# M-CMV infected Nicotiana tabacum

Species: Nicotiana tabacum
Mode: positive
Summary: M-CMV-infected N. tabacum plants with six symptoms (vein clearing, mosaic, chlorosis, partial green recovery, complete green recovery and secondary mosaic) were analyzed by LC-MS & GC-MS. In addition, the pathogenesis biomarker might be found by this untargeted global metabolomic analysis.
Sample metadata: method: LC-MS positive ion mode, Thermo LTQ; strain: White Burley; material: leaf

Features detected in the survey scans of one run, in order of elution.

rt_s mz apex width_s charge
364 95.6 1.1e5 2 -
364 791.8 8.9e4 3 1
364 702.6 5.9e4 3 1
364 407.5 3.7e4 3 -
364 836.7 3.1e4 5 1
364 192.3 2.4e4 2 -
364 641.4 2.4e4 3 -
364 206.2 2.2e4 3 -
364 949.7 2.1e4 5 -
364 462.2 2.0e4 3 -
364 336.5 8.9e4 2 1
364 181.0 7.2e4 6 -
364 850.8 5.1e4 3 1
364 358.5 4.9e4 2 -
364 638.5 4.6e4 3 1
364 648.3 4.0e4 4 1
364 908.8 3.1e4 4 -
364 820.7 3.0e4 5 -
364 821.6 2.9e4 6 -
364 834.6 2.9e4 3 -
364 656.5 2.9e4 2 -
364 537.5 2.6e4 4 -
364 883.8 2.6e4 9 -
364 615.7 2.4e4 2 -
364 838.5 2.3e4 4 -
364 683.5 2.2e4 2 -
364 983.4 2.2e4 3 1
365 965.9 1.2e5 2 1
365 997.9 4.9e4 2 1
365 880.9 4.6e4 3 1
365 853.8 3.3e4 3 1
365 839.8 3.2e4 4 -
365 835.7 3.2e4 3 -
365 743.5 3.0e4 6 -
365 842.6 2.9e4 4 -
365 686.3 2.9e4 3 -
365 902.7 2.9e4 4 -
365 933.9 2.4e4 3 1
365 646.6 2.3e4 3 1
365 978.7 2.3e4 3 -
